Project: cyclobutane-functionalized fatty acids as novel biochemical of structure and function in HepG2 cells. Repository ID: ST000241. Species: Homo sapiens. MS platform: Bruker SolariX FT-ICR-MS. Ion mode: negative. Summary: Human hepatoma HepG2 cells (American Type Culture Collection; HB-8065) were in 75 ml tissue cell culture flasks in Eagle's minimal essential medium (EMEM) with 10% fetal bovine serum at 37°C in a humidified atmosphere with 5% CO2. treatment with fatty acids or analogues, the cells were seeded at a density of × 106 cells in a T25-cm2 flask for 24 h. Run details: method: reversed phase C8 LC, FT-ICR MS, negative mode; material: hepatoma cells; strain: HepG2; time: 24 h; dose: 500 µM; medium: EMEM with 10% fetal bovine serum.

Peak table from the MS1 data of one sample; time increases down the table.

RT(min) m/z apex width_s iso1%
33.53 800.465 9.8e4 8 -
33.54 459.196 1.2e5 25 -
33.56 742.522 1.3e5 19 -
33.66 844.509 1.4e5 26 -
33.68 718.523 1.1e5 4 -
33.68 806.572 1.1e5 8 -
33.71 267.530 5.6e4 9 -
33.74 981.097 9.4e4 13 -
33.74 859.666 7.2e4 6 -
33.77 767.501 1.3e5 18 -
33.83 766.498 8.3e4 6 -
33.86 459.196 7.9e4 13 -
33.89 776.507 1.4e5 13 -
33.89 856.584 1.2e5 18 -
34.01 776.497 7.6e4 8 -
34.04 794.518 1.4e5 58 -
34.12 804.543 1.2e5 5 -
34.17 766.520 1.1e5 17 -
34.17 856.584 1.0e5 15 -
34.35 459.196 8.9e4 7 -
34.35 766.498 8.8e4 14 -
34.36 267.530 6.0e4 7 -
34.38 804.542 1.0e5 17 -
34.44 818.570 9.6e4 9 -
34.47 767.500 7.9e4 10 -
34.50 981.099 8.8e4 8 -
34.63 800.464 9.0e4 13 -
34.66 459.196 1.1e5 13 -
34.75 805.559 9.3e4 6 -
34.86 671.067 1.4e5 39 -
34.90 856.584 1.0e5 8 -
34.93 267.531 5.8e4 10 -
34.99 806.571 8.7e4 4 -
35.17 857.653 7.4e4 10 -
35.20 742.521 8.5e4 5 -
35.22 776.507 1.3e5 13 -
35.26 806.571 1.1e5 15 -
35.35 804.542 1.3e5 10 -
35.46 459.196 6.9e4 12 -
35.50 267.531 6.5e4 13 -
35.56 804.542 1.1e5 6 -
35.58 794.518 1.3e5 14 -
35.60 671.067 1.0e5 5 -
35.63 806.571 1.3e5 17 -
35.68 776.507 1.3e5 9 -
35.72 258.858 1.0e5 362 -
35.75 805.559 1.1e5 38 -
35.77 766.498 8.6e4 9 -
35.81 459.196 9.9e4 4 -
35.87 779.534 8.1e4 12 -
35.89 802.520 8.0e4 13 -
35.90 804.542 1.0e5 5 -
35.96 794.518 1.2e5 17 -
35.98 806.572 1.2e5 5 -
35.98 830.568 8.0e4 5 -
36.04 981.097 9.8e4 7 -
36.05 804.542 9.1e4 6 -
36.11 259.193 6.1e4 12 -
36.16 718.523 7.1e4 5 -
36.22 459.196 8.4e4 13 -
36.25 767.500 1.1e5 10 -
36.31 830.571 9.3e4 13 -
36.34 804.544 1.2e5 9 -
36.38 818.570 1.3e5 12 -
36.43 777.510 8.8e4 8 -
36.47 981.100 1.1e5 7 -
36.47 805.560 8.1e4 12 -
36.56 671.067 1.4e5 36 -
36.56 794.519 1.2e5 14 -
36.68 742.521 1.0e5 7 -
36.70 776.507 1.4e5 10 -
36.79 818.570 9.5e4 6 -
36.85 459.196 8.4e4 18 -
36.88 742.521 8.4e4 7 -
37.01 830.569 1.0e5 15 -
37.07 819.529 1.1e5 30 -
37.09 794.518 1.2e5 55 -
37.09 258.858 1.1e5 334 -
37.15 459.197 6.5e4 5 -
37.35 804.543 1.4e5 37 -
37.38 671.067 1.3e5 40 -
37.40 818.570 8.1e4 13 -
37.46 459.196 8.3e4 5 -
37.49 766.498 8.2e4 4 -
37.53 981.100 1.2e5 14 -
37.56 845.513 8.4e4 11 -
37.77 459.196 1.1e5 11 -
37.80 806.572 1.3e5 82 -
37.94 804.542 1.1e5 7 -
37.98 459.196 7.4e4 18 -
38.09 776.507 1.3e5 26 -
38.21 1421.885 1.0e5 8 -
38.21 819.529 9.7e4 15 -
38.28 870.524 9.8e4 13 -
38.40 804.542 1.0e5 12 -
38.43 830.569 8.1e4 22 -
38.48 1395.870 1.1e5 13 -
38.49 794.518 9.5e4 24 -
38.52 845.512 1.3e5 21 -
38.57 267.531 5.7e4 10 -
38.60 1421.880 1.4e5 17 -
38.61 870.524 1.3e5 8 -
38.67 777.511 9.1e4 7 -
38.67 981.096 8.2e4 8 -
38.69 857.652 7.9e4 9 -
38.78 845.512 1.1e5 9 -
38.82 870.523 1.1e5 13 -
38.84 459.196 8.2e4 25 -
38.87 776.507 1.4e5 8 -
38.89 794.519 1.1e5 9 -
38.97 267.531 5.7e4 6 -
38.98 804.543 1.2e5 23 -
39.00 819.527 8.3e4 7 -
39.12 459.196 1.2e5 35 -
39.18 1369.857 1.1e5 16 -
39.21 854.568 6.5e4 6 -
39.22 1395.869 1.1e5 14 -
39.28 870.523 1.0e5 20 -
39.37 804.542 1.1e5 30 -
39.39 845.512 1.2e5 18 -
39.43 861.498 9.1e4 6 -
39.57 776.544 1.4e5 188 -
39.63 870.522 1.0e5 5 -
39.72 832.585 7.5e4 4 -
39.73 819.529 1.1e5 14 -
39.82 1395.868 1.3e5 18 -
39.84 805.560 9.0e4 13 -
39.93 748.551 1.4e5 37 -
39.97 1370.863 1.3e5 7 -
39.97 854.568 1.3e5 10 -
40.15 806.571 1.3e5 40 -
40.18 981.099 1.2e5 10 -
40.24 749.565 8.5e4 9 -
40.27 459.197 8.5e4 17 -
40.28 1424.906 1.1e5 11 -
40.33 804.543 1.2e5 30 -
40.48 857.652 1.2e5 19 -
40.49 854.569 9.5e4 17 -
40.55 794.518 8.8e4 6 -
40.60 981.100 9.3e4 9 -
40.75 870.523 1.4e5 45 -
40.78 752.517 7.7e4 13 -
40.79 748.551 1.3e5 15 -
40.81 1398.890 1.3e5 5 -
40.81 981.099 1.1e5 10 -
40.94 748.552 1.1e5 13 -
40.97 857.651 8.1e4 7 -
41.08 776.506 1.3e5 24 -
41.14 459.196 7.6e4 22 -
41.18 981.097 9.9e4 7 -
41.20 1425.904 1.3e5 25 -
41.20 827.082 1.3e5 84 -
41.26 804.543 1.2e5 27 -
41.26 819.530 1.1e5 19 -
41.26 857.652 1.0e5 10 -
41.35 830.557 9.3e4 12 -
41.41 776.507 1.3e5 7 -
41.53 776.544 1.2e5 23 -
41.56 804.559 1.1e5 9 -
41.56 748.551 9.6e4 9 -
41.71 776.544 1.1e5 17 -
41.71 818.569 6.7e4 8 -
41.72 1373.880 1.1e5 7 -
41.74 776.507 1.2e5 10 -
41.74 748.550 9.0e4 9 -
41.84 804.544 1.3e5 35 -
41.87 748.552 8.7e4 4 -
41.87 459.196 6.6e4 12 -
41.89 819.529 1.2e5 29 -
41.90 818.571 8.3e4 6 -
42.01 981.098 1.2e5 10 -
42.11 459.196 8.4e4 15 -
42.25 981.096 1.1e5 7 -
42.26 1425.901 1.3e5 10 -
42.26 807.572 8.9e4 5 -
42.31 776.544 1.1e5 22 -
42.34 1373.879 1.1e5 10 -
42.34 776.507 9.7e4 4 -
42.43 854.568 1.0e5 21 -
42.44 459.196 6.6e4 8 -
42.47 981.098 1.2e5 12 -
42.48 742.522 8.8e4 7 -
42.51 804.543 1.4e5 44 -
42.66 854.568 1.3e5 36 -
42.71 804.559 1.4e5 10 -
42.72 827.082 1.3e5 23 -
42.77 870.524 1.4e5 86 -
42.86 845.513 9.7e4 8 -
42.87 1373.878 1.0e5 13 -
42.90 669.058 6.9e4 6 -
42.96 807.574 1.0e5 6 -
42.99 804.558 1.2e5 7 -
43.02 776.544 1.1e5 17 -
43.07 1424.903 1.1e5 13 -
43.08 819.528 9.5e4 7 -
43.16 857.650 1.3e5 5 -
43.19 804.544 1.1e5 24 -
43.20 749.564 1.0e5 12 -
43.23 845.513 1.2e5 10 -
43.23 776.507 1.1e5 23 -
43.29 807.574 8.9e4 8 -
43.34 1424.901 9.1e4 9 -
43.40 854.568 1.1e5 13 -
43.41 459.196 9.9e4 7 -
43.43 1426.914 1.0e5 5 -
43.46 776.544 9.8e4 11 -
43.47 832.586 9.8e4 18 -
43.59 776.507 1.1e5 9 -
43.59 807.575 7.8e4 8 -
43.70 776.544 1.1e5 17 -
43.71 819.529 7.8e4 10 -
43.73 804.544 1.0e5 22 -
43.79 870.523 1.2e5 20 -
43.86 804.559 1.1e5 9 -
43.89 832.586 1.3e5 13 -
43.90 1371.879 9.5e4 6 128
43.98 870.523 1.3e5 5 -
43.98 807.575 1.1e5 17 -
43.98 830.558 8.6e4 12 -
43.98 459.196 8.0e4 14 -
44.04 845.512 1.2e5 37 -
44.08 776.544 8.8e4 6 -
44.14 857.652 8.9e4 5 -
44.16 832.586 1.0e5 13 -
44.23 1453.929 9.1e4 9 -
44.28 870.524 1.1e5 17 -
44.29 459.196 7.4e4 26 -
44.32 1427.918 1.4e5 29 -
44.35 804.559 1.0e5 16 -
44.38 793.515 1.2e5 29 -
44.40 258.858 8.5e4 173 -
44.41 845.512 1.1e5 5 -
44.43 776.506 1.1e5 12 -
44.47 832.585 9.5e4 21 -
44.58 767.500 7.1e4 5 -
44.62 793.515 1.1e5 14 -
44.64 804.544 1.2e5 9 -
44.64 766.521 7.6e4 6 -
44.80 845.512 1.1e5 6 -
44.82 1401.909 8.7e4 6 -
44.83 804.544 1.0e5 12 -
44.88 459.196 8.6e4 13 -
44.89 1453.938 1.3e5 10 -
44.89 267.531 5.4e4 7 -
44.95 832.586 1.2e5 43 -
45.03 845.513 1.0e5 10 -
45.07 857.651 1.2e5 15 -
45.10 749.563 1.2e5 16 -
45.13 1453.935 1.1e5 5 -
45.13 1447.892 1.0e5 5 -
45.15 804.558 9.2e4 6 -
45.21 845.512 1.1e5 6 -
45.31 981.098 1.3e5 24 -
45.31 776.544 7.8e4 4 -
45.37 804.542 1.0e5 8 -
45.43 857.651 1.1e5 20 -
45.46 749.564 1.0e5 20 -
45.48 459.196 8.8e4 20 -
45.59 819.530 8.1e4 8 -
45.61 1421.879 1.2e5 4 -
45.65 855.571 9.2e4 17 -
45.73 870.524 1.3e5 9 -
45.74 650.879 7.0e4 5 -
45.79 857.650 1.0e5 14 -
45.79 669.088 6.9e4 8 -
45.79 258.858 6.9e4 17 -
45.85 981.099 1.0e5 7 -
45.94 258.858 7.4e4 46 -
45.98 857.652 1.1e5 5 -
45.98 804.543 7.2e4 8 -
46.04 459.196 8.4e4 14 -
46.09 870.523 1.3e5 51 65
46.21 981.097 1.0e5 14 -
46.25 223.036 4.8e4 7 -
46.27 830.559 8.1e4 6 -
46.31 804.543 1.1e5 28 -
46.31 857.650 1.0e5 20 -
46.43 845.513 8.2e4 12 -
46.49 1401.909 1.4e5 19 -
46.51 459.196 7.3e4 7 -
46.52 832.586 1.4e5 48 -
46.64 819.529 1.0e5 17 -
46.64 793.515 9.6e4 34 -
46.69 1451.929 1.1e5 8 -
46.73 830.562 9.9e4 4 -
46.76 1427.921 1.1e5 4 -
46.82 258.858 8.0e4 6 -
46.88 857.652 1.1e5 22 -
46.89 747.547 9.1e4 13 -
46.89 819.529 7.8e4 6 -
46.92 804.544 1.1e5 7 -
46.92 830.561 8.4e4 6 -
46.94 807.574 9.3e4 8 -
46.97 870.524 1.1e5 16 -
46.97 459.197 1.0e5 11 -
47.00 804.559 9.5e4 13 -
47.18 819.528 7.5e4 7 -
47.22 747.548 9.7e4 7 -
47.22 845.512 8.7e4 7 -
47.24 870.524 1.3e5 22 -
47.28 804.544 1.1e5 17 -
47.34 1401.906 9.6e4 8 -
47.36 855.573 8.6e4 13 -
47.39 793.515 9.9e4 13 -
47.40 857.650 1.0e5 18 -
47.43 804.544 8.0e4 9 -
47.45 747.548 8.8e4 11 -
47.49 459.196 9.6e4 15 -
47.57 832.585 1.2e5 39 -
47.64 459.196 9.8e4 12 -
47.66 1401.908 1.2e5 14 -
47.69 807.575 9.7e4 23 -
47.73 1426.917 1.4e5 17 -
47.75 845.513 9.2e4 10 -
47.81 793.514 9.7e4 8 -
47.87 870.524 1.1e5 16 -
47.90 855.572 8.4e4 9 -
47.91 833.588 7.4e4 6 -
48.00 651.310 7.0e4 5 -
48.03 804.544 1.1e5 16 -
48.05 459.197 1.3e5 13 -
48.08 981.098 1.1e5 6 -
48.09 857.651 1.0e5 12 -
48.15 747.548 8.0e4 13 -
48.28 804.559 1.0e5 11 -
48.33 804.543 9.3e4 9 -
48.34 1425.912 1.1e5 13 -
48.40 1426.915 1.1e5 5 -
48.43 793.515 1.1e5 22 -
48.43 981.099 1.0e5 16 -
48.51 828.087 8.4e4 9 -
48.60 459.197 7.0e4 6 -
48.61 870.523 1.3e5 41 -
48.63 819.530 8.7e4 5 -
48.70 804.544 9.1e4 13 -
48.78 1426.913 9.9e4 16 -
48.78 793.515 9.1e4 6 -
48.79 819.529 8.7e4 16 -
48.81 1400.902 1.4e5 18 -
48.84 1427.927 1.1e5 12 -
48.84 833.588 9.9e4 18 -
48.84 747.548 9.4e4 12 -
48.85 855.572 1.0e5 10 -
48.90 830.558 8.8e4 9 -
48.93 749.564 7.7e4 6 -
49.05 804.543 1.2e5 22 -
49.05 1454.950 1.1e5 5 -
49.06 747.548 9.3e4 11 -
49.08 857.652 1.2e5 45 -
49.11 1400.903 1.3e5 13 -
49.20 870.524 1.3e5 35 -
49.20 459.196 8.5e4 6 -
49.21 258.858 6.7e4 25 -
49.29 793.515 1.2e5 23 -
49.30 981.098 1.3e5 5 -
49.30 651.433 7.1e4 8 -
49.36 747.548 9.6e4 5 -
49.36 802.520 8.5e4 7 -
49.39 749.565 1.1e5 5 -
49.42 1428.931 1.2e5 14 -
49.43 804.559 9.4e4 12 -
49.45 1400.904 1.3e5 15 -
49.48 833.587 9.4e4 8 -
49.52 747.548 9.3e4 12 -
49.58 651.169 6.9e4 8 -
49.60 258.858 6.8e4 11 -
49.66 981.098 1.1e5 6 -
49.70 819.530 1.2e5 11 -
49.73 1454.950 1.3e5 8 -
49.75 669.058 6.5e4 11 -
49.78 742.522 6.4e4 7 -
49.82 804.559 1.1e5 5 -
49.84 830.559 1.0e5 10 -
49.88 1399.898 1.1e5 9 -
49.93 981.098 8.9e4 13 -
49.94 747.548 8.8e4 12 -
49.94 258.858 5.7e4 18 -
49.96 858.599 7.7e4 6 -
50.05 1453.948 1.4e5 13 -
50.08 804.543 1.1e5 44 -
50.08 828.081 8.8e4 11 -
50.15 223.036 5.7e4 4 -
50.18 833.589 1.3e5 13 -
50.29 802.520 7.6e4 5 -
50.30 747.548 1.4e5 11 -
50.36 858.600 9.0e4 8 -
50.44 819.529 1.0e5 13 -
50.48 830.559 8.4e4 20 -
50.66 845.512 9.6e4 16 -
50.69 1454.946 1.4e5 9 -
50.75 804.557 1.3e5 4 -
50.84 669.058 7.6e4 7 -
50.97 1449.908 1.4e5 7 -
50.97 858.600 1.2e5 11 -
50.97 750.568 1.1e5 9 -
51.09 981.098 1.1e5 16 -
51.09 742.522 1.1e5 8 -
51.15 752.518 1.1e5 8 -
51.15 1449.901 8.3e4 6 133
51.21 718.523 1.2e5 26 -
